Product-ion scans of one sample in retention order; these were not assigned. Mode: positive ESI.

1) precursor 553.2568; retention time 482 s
| Peak | Peak m/z | Abund |
| --- | --- | --- |
| 1 | 111.0808 | 5 |
| 2 | 119.0850 | 6 |
| 3 | 123.0436 | 11 |
| 4 | 137.0575 | 6 |
| 5 | 163.0731 | 9 |
| 6 | 193.0805 | 5 |
| 7 | 195.1004 | 6 |
| 8 | 211.0943 | 9 |
| 9 | 237.1124 | 19 |
| 10 | 237.1533 | 5 |
| 11 | 251.1235 | 9 |
| 12 | 279.1191 | 9 |
| 13 | 293.1371 | 6 |
| 14 | 307.1555 | 6 |
| 15 | 311.1464 | 7 |
| 16 | 311.1792 | 6 |
| 17 | 377.1665 | 6 |
| 18 | 419.1879 | 6 |
| 19 | 550.6166 | 7 |
| 20 | 551.2716 | 14 |
| 21 | 551.3662 | 6 |
| 22 | 553.2572 | 100 |

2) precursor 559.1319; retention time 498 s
| Peak | Peak m/z | Abund |
| --- | --- | --- |
| 1 | 123.0438 | 20 |
| 2 | 123.0792 | 5 |
| 3 | 179.1043 | 5 |
| 4 | 181.0838 | 16 |
| 5 | 195.0986 | 11 |
| 6 | 197.0781 | 9 |
| 7 | 209.0800 | 5 |
| 8 | 211.0948 | 4 |
| 9 | 221.1228 | 4 |
| 10 | 223.0948 | 6 |
| 11 | 237.1108 | 8 |
| 12 | 254.1456 | 4 |
| 13 | 267.1262 | 6 |
| 14 | 269.1376 | 4 |
| 15 | 295.1584 | 4 |
| 16 | 301.2117 | 5 |
| 17 | 309.1682 | 10 |
| 18 | 311.1460 | 7 |
| 19 | 319.2160 | 4 |
| 20 | 501.2802 | 4 |
| 21 | 557.2811 | 5 |
| 22 | 559.1317 | 100 |

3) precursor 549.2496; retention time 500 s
| Peak | Peak m/z | Abund |
| --- | --- | --- |
| 1 | 113.0604 | 5 |
| 2 | 158.9673 | 3 |
| 3 | 195.1006 | 3 |
| 4 | 197.0799 | 8 |
| 5 | 209.0798 | 5 |
| 6 | 237.1091 | 4 |
| 7 | 251.1261 | 8 |
| 8 | 269.1385 | 4 |
| 9 | 285.1483 | 3 |
| 10 | 295.1497 | 5 |
| 11 | 311.1447 | 5 |
| 12 | 321.1219 | 3 |
| 13 | 363.1777 | 3 |
| 14 | 478.2394 | 3 |
| 15 | 503.2418 | 4 |
| 16 | 504.2577 | 3 |
| 17 | 505.2626 | 5 |
| 18 | 521.2581 | 5 |
| 19 | 523.2789 | 3 |
| 20 | 547.3236 | 4 |
| 21 | 549.2493 | 100 |

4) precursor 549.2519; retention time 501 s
| Peak | Peak m/z | Abund |
| --- | --- | --- |
| 1 | 139.0790 | 6 |
| 2 | 175.0341 | 6 |
| 3 | 193.0838 | 11 |
| 4 | 197.0837 | 5 |
| 5 | 207.0642 | 5 |
| 6 | 209.0799 | 8 |
| 7 | 211.0967 | 11 |
| 8 | 237.1105 | 9 |
| 9 | 249.1127 | 6 |
| 10 | 255.1206 | 6 |
| 11 | 263.0858 | 9 |
| 12 | 267.1187 | 6 |
| 13 | 295.1653 | 7 |
| 14 | 305.1394 | 6 |
| 15 | 321.1364 | 6 |
| 16 | 351.1718 | 5 |
| 17 | 476.2270 | 6 |
| 18 | 489.2296 | 7 |
| 19 | 503.2364 | 6 |
| 20 | 504.2545 | 7 |
| 21 | 521.2615 | 8 |
| 22 | 549.2496 | 100 |

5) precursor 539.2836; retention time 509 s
| Peak | Peak m/z | Abund |
| --- | --- | --- |
| 1 | 123.0423 | 13 |
| 2 | 137.0583 | 8 |
| 3 | 151.0767 | 7 |
| 4 | 179.0707 | 9 |
| 5 | 179.1048 | 8 |
| 6 | 181.0825 | 20 |
| 7 | 197.0783 | 12 |
| 8 | 207.1019 | 8 |
| 9 | 209.0816 | 8 |
| 10 | 209.1187 | 8 |
| 11 | 233.1167 | 8 |
| 12 | 237.1113 | 20 |
| 13 | 293.1424 | 10 |
| 14 | 293.1731 | 9 |
| 15 | 295.1478 | 18 |
| 16 | 309.1297 | 9 |
| 17 | 311.1479 | 7 |
| 18 | 355.0659 | 8 |
| 19 | 508.2526 | 8 |
| 20 | 509.2886 | 10 |
| 21 | 536.2791 | 19 |
| 22 | 537.2851 | 100 |

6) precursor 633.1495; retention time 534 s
| Peak | Peak m/z | Abund |
| --- | --- | --- |
| 1 | 123.0410 | 9 |
| 2 | 137.0584 | 9 |
| 3 | 179.1026 | 6 |
| 4 | 181.0846 | 9 |
| 5 | 184.8902 | 7 |
| 6 | 195.1024 | 6 |
| 7 | 209.0789 | 9 |
| 8 | 223.0933 | 9 |
| 9 | 237.1091 | 15 |
| 10 | 237.1482 | 6 |
| 11 | 255.1190 | 6 |
| 12 | 269.1376 | 6 |
| 13 | 271.1120 | 5 |
| 14 | 295.1525 | 7 |
| 15 | 311.1449 | 11 |
| 16 | 325.1536 | 6 |
| 17 | 327.1592 | 5 |
| 18 | 370.1969 | 5 |
| 19 | 630.3217 | 6 |
| 20 | 631.3189 | 6 |
| 21 | 631.3674 | 6 |
| 22 | 633.1497 | 100 |

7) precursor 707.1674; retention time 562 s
| Peak | Peak m/z | Abund |
| --- | --- | --- |
| 1 | 123.0436 | 4 |
| 2 | 137.0566 | 3 |
| 3 | 181.0819 | 4 |
| 4 | 191.0284 | 3 |
| 5 | 193.0803 | 4 |
| 6 | 197.0791 | 6 |
| 7 | 200.9534 | 3 |
| 8 | 209.0811 | 3 |
| 9 | 211.0959 | 3 |
| 10 | 223.0662 | 3 |
| 11 | 235.1304 | 2 |
| 12 | 237.1099 | 9 |
| 13 | 291.1149 | 2 |
| 14 | 295.1508 | 4 |
| 15 | 311.1458 | 3 |
| 16 | 329.1604 | 3 |
| 17 | 363.1756 | 3 |
| 18 | 367.1663 | 3 |
| 19 | 385.1851 | 3 |
| 20 | 403.1968 | 3 |
| 21 | 705.3847 | 3 |
| 22 | 707.1696 | 100 |

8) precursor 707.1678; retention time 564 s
| Peak | Peak m/z | Abund |
| --- | --- | --- |
| 1 | 123.0416 | 5 |
| 2 | 158.9643 | 5 |
| 3 | 181.0821 | 5 |
| 4 | 193.0865 | 3 |
| 5 | 195.0979 | 8 |
| 6 | 197.0843 | 4 |
| 7 | 209.0802 | 8 |
| 8 | 223.0952 | 5 |
| 9 | 237.1112 | 7 |
| 10 | 251.1239 | 4 |
| 11 | 255.1198 | 7 |
| 12 | 291.1566 | 4 |
| 13 | 309.1690 | 7 |
| 14 | 323.1469 | 4 |
| 15 | 329.1535 | 4 |
| 16 | 369.1834 | 5 |
| 17 | 381.1880 | 4 |
| 18 | 385.1823 | 5 |
| 19 | 405.2301 | 4 |
| 20 | 705.3776 | 6 |
| 21 | 705.4901 | 4 |
| 22 | 707.1679 | 100 |

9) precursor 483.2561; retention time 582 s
| Peak | Peak m/z | Abund |
| --- | --- | --- |
| 1 | 121.0648 | 18 |
| 2 | 123.0430 | 59 |
| 3 | 137.0576 | 24 |
| 4 | 179.0679 | 54 |
| 5 | 179.1083 | 17 |
| 6 | 181.0842 | 38 |
| 7 | 193.0843 | 26 |
| 8 | 195.1002 | 39 |
| 9 | 197.0781 | 19 |
| 10 | 209.0805 | 24 |
| 11 | 209.1152 | 17 |
| 12 | 223.0969 | 27 |
| 13 | 235.1306 | 35 |
| 14 | 237.1093 | 100 |
| 15 | 251.1278 | 22 |
| 16 | 267.1194 | 18 |
| 17 | 279.1542 | 25 |
| 18 | 293.1424 | 17 |
| 19 | 295.1507 | 77 |
| 20 | 311.1475 | 17 |
| 21 | 481.2475 | 30 |
| 22 | 483.2576 | 26 |

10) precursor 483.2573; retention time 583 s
| Peak | Peak m/z | Abund |
| --- | --- | --- |
| 1 | 121.0637 | 15 |
| 2 | 123.0422 | 58 |
| 3 | 137.0576 | 46 |
| 4 | 179.0693 | 32 |
| 5 | 181.0824 | 35 |
| 6 | 184.8911 | 15 |
| 7 | 193.0846 | 28 |
| 8 | 195.0987 | 41 |
| 9 | 209.0789 | 26 |
| 10 | 223.0939 | 19 |
| 11 | 235.1316 | 22 |
| 12 | 237.1097 | 100 |
| 13 | 239.0902 | 16 |
| 14 | 251.1247 | 28 |
| 15 | 265.1060 | 15 |
| 16 | 267.1233 | 20 |
| 17 | 293.1342 | 21 |
| 18 | 295.1519 | 43 |
| 19 | 296.1563 | 14 |
| 20 | 481.2451 | 18 |
| 21 | 481.2689 | 21 |
| 22 | 483.2508 | 21 |

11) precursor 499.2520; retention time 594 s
| Peak | Peak m/z | Abund |
| --- | --- | --- |
| 1 | 123.0416 | 77 |
| 2 | 137.0577 | 30 |
| 3 | 177.0879 | 16 |
| 4 | 179.0677 | 44 |
| 5 | 181.0841 | 50 |
| 6 | 193.0853 | 24 |
| 7 | 195.0994 | 46 |
| 8 | 197.0801 | 26 |
| 9 | 209.0803 | 32 |
| 10 | 235.1301 | 42 |
| 11 | 237.1105 | 100 |
| 12 | 251.1257 | 23 |
| 13 | 253.1399 | 20 |
| 14 | 255.1225 | 22 |
| 15 | 267.1213 | 16 |
| 16 | 293.1364 | 17 |
| 17 | 295.1518 | 39 |
| 18 | 309.1710 | 17 |
| 19 | 311.1454 | 23 |
| 20 | 325.1598 | 23 |
| 21 | 369.1915 | 16 |
| 22 | 497.2788 | 19 |

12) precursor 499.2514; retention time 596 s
| Peak | Peak m/z | Abund |
| --- | --- | --- |
| 1 | 123.0425 | 79 |
| 2 | 137.0582 | 33 |
| 3 | 179.0686 | 33 |
| 4 | 181.0842 | 57 |
| 5 | 193.0848 | 29 |
| 6 | 195.1013 | 54 |
| 7 | 197.0798 | 38 |
| 8 | 211.0957 | 16 |
| 9 | 223.0943 | 25 |
| 10 | 235.1317 | 35 |
| 11 | 237.1095 | 100 |
| 12 | 251.1253 | 26 |
| 13 | 253.1412 | 18 |
| 14 | 255.1214 | 30 |
| 15 | 293.1734 | 15 |
| 16 | 295.1518 | 49 |
| 17 | 307.1505 | 16 |
| 18 | 309.1697 | 23 |
| 19 | 311.1462 | 24 |
| 20 | 369.1877 | 20 |
| 21 | 497.2730 | 33 |
| 22 | 499.2545 | 26 |

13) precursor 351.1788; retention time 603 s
| Peak | Peak m/z | Abund |
| --- | --- | --- |
| 1 | 90.9769 | 6 |
| 2 | 121.0624 | 6 |
| 3 | 123.0422 | 17 |
| 4 | 163.0737 | 11 |
| 5 | 179.0670 | 15 |
| 6 | 181.0848 | 9 |
| 7 | 193.0845 | 17 |
| 8 | 219.1005 | 7 |
| 9 | 223.0949 | 7 |
| 10 | 233.1139 | 11 |
| 11 | 235.0947 | 80 |
| 12 | 236.0969 | 8 |
| 13 | 237.1105 | 14 |
| 14 | 251.1254 | 7 |
| 15 | 277.1388 | 8 |
| 16 | 279.1550 | 7 |
| 17 | 291.1565 | 9 |
| 18 | 293.1367 | 100 |
| 19 | 294.1406 | 18 |
| 20 | 295.1426 | 8 |
| 21 | 349.1710 | 15 |
| 22 | 351.1759 | 54 |

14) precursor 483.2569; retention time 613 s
| Peak | Peak m/z | Abund |
| --- | --- | --- |
| 1 | 123.0430 | 67 |
| 2 | 137.0566 | 24 |
| 3 | 177.0907 | 21 |
| 4 | 179.0670 | 40 |
| 5 | 179.1055 | 25 |
| 6 | 181.0833 | 64 |
| 7 | 193.0839 | 39 |
| 8 | 195.1005 | 41 |
| 9 | 197.0799 | 19 |
| 10 | 223.0951 | 25 |
| 11 | 235.1306 | 34 |
| 12 | 237.1094 | 100 |
| 13 | 251.1255 | 25 |
| 14 | 253.1056 | 20 |
| 15 | 253.1404 | 19 |
| 16 | 267.1221 | 19 |
| 17 | 293.1353 | 27 |
| 18 | 295.1518 | 71 |
| 19 | 351.1795 | 20 |
| 20 | 353.1950 | 22 |
| 21 | 481.2433 | 23 |
| 22 | 483.2588 | 31 |

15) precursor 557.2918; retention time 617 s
| Peak | Peak m/z | Abund |
| --- | --- | --- |
| 1 | 123.0420 | 89 |
| 2 | 137.0579 | 40 |
| 3 | 158.9641 | 23 |
| 4 | 181.0843 | 72 |
| 5 | 193.0844 | 29 |
| 6 | 195.0993 | 63 |
| 7 | 197.0798 | 27 |
| 8 | 223.0934 | 21 |
| 9 | 235.1331 | 40 |
| 10 | 237.1096 | 100 |
| 11 | 251.1276 | 33 |
| 12 | 253.1036 | 30 |
| 13 | 253.1408 | 23 |
| 14 | 255.1204 | 30 |
| 15 | 267.1246 | 32 |
| 16 | 283.1217 | 24 |
| 17 | 295.1507 | 49 |
| 18 | 309.1655 | 28 |
| 19 | 311.1449 | 50 |
| 20 | 369.1890 | 23 |
| 21 | 555.2836 | 34 |
| 22 | 557.2892 | 34 |

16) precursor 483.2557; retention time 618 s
| Peak | Peak m/z | Abund |
| --- | --- | --- |
| 1 | 121.0635 | 13 |
| 2 | 123.0431 | 73 |
| 3 | 137.0588 | 18 |
| 4 | 139.0738 | 14 |
| 5 | 177.0895 | 17 |
| 6 | 179.0675 | 25 |
| 7 | 179.1048 | 15 |
| 8 | 181.0843 | 52 |
| 9 | 193.0838 | 31 |
| 10 | 195.0997 | 44 |
| 11 | 197.0797 | 23 |
| 12 | 209.1142 | 19 |
| 13 | 223.0928 | 24 |
| 14 | 235.1316 | 36 |
| 15 | 237.1101 | 100 |
| 16 | 251.1298 | 23 |
| 17 | 295.1532 | 49 |
| 18 | 311.1476 | 18 |
| 19 | 351.1786 | 21 |
| 20 | 353.1929 | 23 |
| 21 | 481.2695 | 30 |
| 22 | 483.2561 | 20 |

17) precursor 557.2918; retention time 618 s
| Peak | Peak m/z | Abund |
| --- | --- | --- |
| 1 | 123.0430 | 74 |
| 2 | 137.0566 | 29 |
| 3 | 179.0681 | 34 |
| 4 | 181.0850 | 53 |
| 5 | 193.0836 | 36 |
| 6 | 195.0991 | 55 |
| 7 | 197.0799 | 26 |
| 8 | 209.0776 | 28 |
| 9 | 221.1134 | 19 |
| 10 | 223.0938 | 29 |
| 11 | 226.9533 | 24 |
| 12 | 235.1316 | 19 |
| 13 | 237.1103 | 100 |
| 14 | 251.1259 | 49 |
| 15 | 253.1426 | 21 |
| 16 | 255.1181 | 22 |
| 17 | 293.1364 | 24 |
| 18 | 295.1525 | 62 |
| 19 | 309.1669 | 26 |
| 20 | 311.1461 | 43 |
| 21 | 555.2810 | 24 |
| 22 | 557.2955 | 27 |

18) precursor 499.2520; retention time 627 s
| Peak | Peak m/z | Abund |
| --- | --- | --- |
| 1 | 90.9773 | 18 |
| 2 | 123.0429 | 76 |
| 3 | 137.0579 | 25 |
| 4 | 158.9653 | 33 |
| 5 | 177.0906 | 18 |
| 6 | 179.0683 | 24 |
| 7 | 181.0842 | 46 |
| 8 | 193.0851 | 25 |
| 9 | 195.1001 | 38 |
| 10 | 197.0779 | 24 |
| 11 | 223.0945 | 14 |
| 12 | 235.1297 | 20 |
| 13 | 237.1104 | 100 |
| 14 | 251.1254 | 36 |
| 15 | 253.1064 | 16 |
| 16 | 253.1400 | 20 |
| 17 | 255.1216 | 19 |
| 18 | 295.1536 | 46 |
| 19 | 309.1674 | 36 |
| 20 | 311.1459 | 22 |
| 21 | 369.1871 | 22 |
| 22 | 497.2694 | 17 |

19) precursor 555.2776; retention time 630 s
| Peak | Peak m/z | Abund |
| --- | --- | --- |
| 1 | 123.0426 | 100 |
| 2 | 137.0575 | 42 |
| 3 | 158.9649 | 23 |
| 4 | 181.0849 | 72 |
| 5 | 193.0854 | 39 |
| 6 | 195.1004 | 49 |
| 7 | 197.0779 | 51 |
| 8 | 209.0784 | 30 |
| 9 | 223.0946 | 27 |
| 10 | 226.9519 | 23 |
| 11 | 235.1308 | 33 |
| 12 | 237.1112 | 78 |
| 13 | 239.1232 | 23 |
| 14 | 251.1267 | 41 |
| 15 | 253.1066 | 21 |
| 16 | 267.1210 | 26 |
| 17 | 295.1519 | 58 |
| 18 | 309.1684 | 25 |
| 19 | 311.1439 | 24 |
| 20 | 369.1905 | 22 |
| 21 | 553.2963 | 31 |
| 22 | 555.2763 | 25 |

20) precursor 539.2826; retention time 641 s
| Peak | Peak m/z | Abund |
| --- | --- | --- |
| 1 | 123.0425 | 75 |
| 2 | 165.0534 | 23 |
| 3 | 179.0683 | 43 |
| 4 | 181.0838 | 45 |
| 5 | 193.0847 | 44 |
| 6 | 195.1002 | 57 |
| 7 | 197.0781 | 23 |
| 8 | 200.9514 | 24 |
| 9 | 209.0799 | 24 |
| 10 | 221.1160 | 25 |
| 11 | 223.0932 | 31 |
| 12 | 235.1293 | 30 |
| 13 | 237.1106 | 100 |
| 14 | 251.1274 | 32 |
| 15 | 267.1201 | 23 |
| 16 | 279.1560 | 20 |
| 17 | 293.1375 | 26 |
| 18 | 295.1500 | 71 |
| 19 | 311.1472 | 22 |
| 20 | 351.1797 | 37 |
| 21 | 353.1894 | 42 |
| 22 | 537.2854 | 28 |

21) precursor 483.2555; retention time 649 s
| Peak | Peak m/z | Abund |
| --- | --- | --- |
| 1 | 123.0418 | 83 |
| 2 | 137.0580 | 24 |
| 3 | 165.0545 | 22 |
| 4 | 177.0896 | 17 |
| 5 | 179.0700 | 40 |
| 6 | 181.0853 | 39 |
| 7 | 193.0844 | 34 |
| 8 | 195.0995 | 49 |
| 9 | 209.0800 | 22 |
| 10 | 209.1148 | 20 |
| 11 | 221.1153 | 17 |
| 12 | 223.0938 | 30 |
| 13 | 235.1312 | 29 |
| 14 | 237.1102 | 100 |
| 15 | 251.1271 | 22 |
| 16 | 255.1248 | 17 |
| 17 | 293.1361 | 16 |
| 18 | 295.1522 | 60 |
| 19 | 351.1807 | 27 |
| 20 | 353.1954 | 18 |
| 21 | 481.2374 | 19 |
| 22 | 483.2542 | 32 |

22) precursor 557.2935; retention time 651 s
| Peak | Peak m/z | Abund |
| --- | --- | --- |
| 1 | 123.0419 | 100 |
| 2 | 158.9644 | 39 |
| 3 | 163.0725 | 34 |
| 4 | 179.0695 | 41 |
| 5 | 181.0833 | 53 |
| 6 | 193.0844 | 34 |
| 7 | 195.0988 | 50 |
| 8 | 197.0811 | 42 |
| 9 | 209.0796 | 36 |
| 10 | 223.0948 | 30 |
| 11 | 226.9512 | 29 |
| 12 | 235.1331 | 30 |
| 13 | 237.1102 | 74 |
| 14 | 239.1239 | 31 |
| 15 | 251.1282 | 25 |
| 16 | 253.1047 | 26 |
| 17 | 295.1508 | 84 |
| 18 | 309.1633 | 27 |
| 19 | 311.1470 | 35 |
| 20 | 351.1766 | 26 |
| 21 | 555.2764 | 34 |
| 22 | 557.2941 | 38 |

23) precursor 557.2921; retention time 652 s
| Peak | Peak m/z | Abund |
| --- | --- | --- |
| 1 | 123.0424 | 86 |
| 2 | 137.0578 | 35 |
| 3 | 179.0689 | 26 |
| 4 | 179.1045 | 21 |
| 5 | 181.0842 | 62 |
| 6 | 193.0844 | 30 |
| 7 | 195.0977 | 48 |
| 8 | 197.0779 | 35 |
| 9 | 209.0793 | 23 |
| 10 | 223.0951 | 42 |
| 11 | 226.9511 | 32 |
| 12 | 235.1321 | 32 |
| 13 | 237.1109 | 100 |
| 14 | 239.0880 | 20 |
| 15 | 251.1251 | 40 |
| 16 | 255.1198 | 20 |
| 17 | 295.1521 | 57 |
| 18 | 307.1556 | 20 |
| 19 | 309.1689 | 23 |
| 20 | 311.1464 | 52 |
| 21 | 555.2910 | 22 |
| 22 | 557.2950 | 34 |

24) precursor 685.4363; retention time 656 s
| Peak | Peak m/z | Abund |
| --- | --- | --- |
| 1 | 123.0429 | 4 |
| 2 | 137.0572 | 3 |
| 3 | 181.0844 | 2 |
| 4 | 193.0842 | 2 |
| 5 | 195.1007 | 2 |
| 6 | 197.0791 | 2 |
| 7 | 209.0794 | 3 |
| 8 | 223.0960 | 2 |
| 9 | 237.1094 | 3 |
| 10 | 251.1250 | 2 |
| 11 | 255.1206 | 2 |
| 12 | 295.1518 | 3 |
| 13 | 309.1669 | 3 |
| 14 | 311.1479 | 4 |
| 15 | 323.1496 | 2 |
| 16 | 325.1597 | 2 |
| 17 | 329.1553 | 2 |
| 18 | 341.1567 | 2 |
| 19 | 369.1897 | 3 |
| 20 | 381.1895 | 3 |
| 21 | 385.1858 | 2 |
| 22 | 685.4356 | 100 |

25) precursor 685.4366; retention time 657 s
| Peak | Peak m/z | Abund |
| --- | --- | --- |
| 1 | 123.0427 | 4 |
| 2 | 137.0576 | 2 |
| 3 | 158.9637 | 2 |
| 4 | 181.0839 | 2 |
| 5 | 193.0838 | 2 |
| 6 | 195.0996 | 2 |
| 7 | 197.0800 | 2 |
| 8 | 209.0798 | 2 |
| 9 | 216.9236 | 2 |
| 10 | 226.9534 | 2 |
| 11 | 237.1114 | 4 |
| 12 | 255.1218 | 2 |
| 13 | 267.1222 | 2 |
| 14 | 295.1559 | 2 |
| 15 | 311.1492 | 2 |
| 16 | 323.1463 | 3 |
| 17 | 329.1605 | 2 |
| 18 | 369.1861 | 2 |
| 19 | 381.1873 | 2 |
| 20 | 385.1860 | 2 |
| 21 | 683.3572 | 2 |
| 22 | 685.4357 | 100 |

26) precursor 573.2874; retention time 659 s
| Peak | Peak m/z | Abund |
| --- | --- | --- |
| 1 | 123.0424 | 100 |
| 2 | 137.0576 | 27 |
| 3 | 177.0897 | 19 |
| 4 | 179.0680 | 29 |
| 5 | 179.1031 | 14 |
| 6 | 181.0854 | 42 |
| 7 | 193.0841 | 22 |
| 8 | 195.1003 | 39 |
| 9 | 197.0785 | 47 |
| 10 | 209.0778 | 27 |
| 11 | 211.0938 | 27 |
| 12 | 223.0966 | 26 |
| 13 | 237.1113 | 52 |
| 14 | 251.1272 | 16 |
| 15 | 253.1427 | 22 |
| 16 | 255.1210 | 26 |
| 17 | 295.1500 | 41 |
| 18 | 309.1670 | 20 |
| 19 | 311.1470 | 38 |
| 20 | 313.1631 | 16 |
| 21 | 329.1572 | 22 |
| 22 | 571.2888 | 20 |

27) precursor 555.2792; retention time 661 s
| Peak | Peak m/z | Abund |
| --- | --- | --- |
| 1 | 123.0424 | 100 |
| 2 | 137.0575 | 56 |
| 3 | 158.9662 | 31 |
| 4 | 163.0729 | 30 |
| 5 | 177.0912 | 22 |
| 6 | 179.0680 | 34 |
| 7 | 181.0843 | 58 |
| 8 | 193.0847 | 54 |
| 9 | 195.0992 | 70 |
| 10 | 197.0798 | 33 |
| 11 | 209.0792 | 40 |
| 12 | 226.9522 | 36 |
| 13 | 235.1324 | 38 |
| 14 | 237.1118 | 94 |
| 15 | 251.1286 | 29 |
| 16 | 253.1411 | 22 |
| 17 | 267.1194 | 25 |
| 18 | 295.1523 | 57 |
| 19 | 311.1464 | 55 |
| 20 | 351.1758 | 27 |
| 21 | 369.1866 | 23 |
| 22 | 553.3016 | 30 |

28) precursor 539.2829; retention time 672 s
| Peak | Peak m/z | Abund |
| --- | --- | --- |
| 1 | 123.0434 | 33 |
| 2 | 137.0584 | 17 |
| 3 | 177.0910 | 12 |
| 4 | 179.0687 | 18 |
| 5 | 181.0858 | 26 |
| 6 | 193.0841 | 22 |
| 7 | 195.0997 | 19 |
| 8 | 197.0790 | 16 |
| 9 | 209.0813 | 15 |
| 10 | 223.0943 | 18 |
| 11 | 235.1315 | 19 |
| 12 | 237.1112 | 52 |
| 13 | 251.1272 | 20 |
| 14 | 281.2964 | 18 |
| 15 | 282.2806 | 100 |
| 16 | 283.2814 | 21 |
| 17 | 293.1401 | 15 |
| 18 | 295.1544 | 31 |
| 19 | 299.3062 | 20 |
| 20 | 311.1471 | 13 |
| 21 | 537.2631 | 12 |
| 22 | 539.2841 | 28 |

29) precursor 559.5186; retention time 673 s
| Peak | Peak m/z | Abund |
| --- | --- | --- |
| 1 | 123.0429 | 5 |
| 2 | 137.0571 | 2 |
| 3 | 158.9655 | 3 |
| 4 | 181.0844 | 5 |
| 5 | 193.0851 | 2 |
| 6 | 195.0998 | 4 |
| 7 | 197.0799 | 2 |
| 8 | 209.0794 | 2 |
| 9 | 216.9246 | 2 |
| 10 | 221.1164 | 2 |
| 11 | 223.0932 | 2 |
| 12 | 226.9523 | 3 |
| 13 | 237.1117 | 5 |
| 14 | 239.1254 | 2 |
| 15 | 255.1238 | 2 |
| 16 | 295.1515 | 3 |
| 17 | 309.1694 | 2 |
| 18 | 311.1453 | 2 |
| 19 | 353.1954 | 2 |
| 20 | 369.1890 | 2 |
| 21 | 557.2870 | 2 |
| 22 | 559.5187 | 100 |

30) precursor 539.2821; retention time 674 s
| Peak | Peak m/z | Abund |
| --- | --- | --- |
| 1 | 123.0422 | 18 |
| 2 | 137.0584 | 9 |
| 3 | 177.0867 | 7 |
| 4 | 179.0689 | 14 |
| 5 | 181.0863 | 11 |
| 6 | 193.0856 | 10 |
| 7 | 195.0990 | 19 |
| 8 | 200.9530 | 8 |
| 9 | 209.0783 | 7 |
| 10 | 221.1155 | 9 |
| 11 | 235.1321 | 12 |
| 12 | 237.1122 | 40 |
| 13 | 251.1245 | 16 |
| 14 | 281.2970 | 20 |
| 15 | 282.2811 | 100 |
| 16 | 283.2874 | 19 |
| 17 | 295.1529 | 20 |
| 18 | 299.3062 | 26 |
| 19 | 351.1801 | 8 |
| 20 | 353.1952 | 8 |
| 21 | 537.2691 | 12 |
| 22 | 539.2841 | 12 |

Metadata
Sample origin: Rhinoceros unicornis
Acquired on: maXis
Study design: Fecal extracts from rhinoceros were analysed by LC-MS/MS before and after fecal microbiota transplant (FMT).
Method: maXis C18 UHPLC positive
Extract: methanol
Material: feces
Study: SD Zoo - Rhino FMT - Maxis
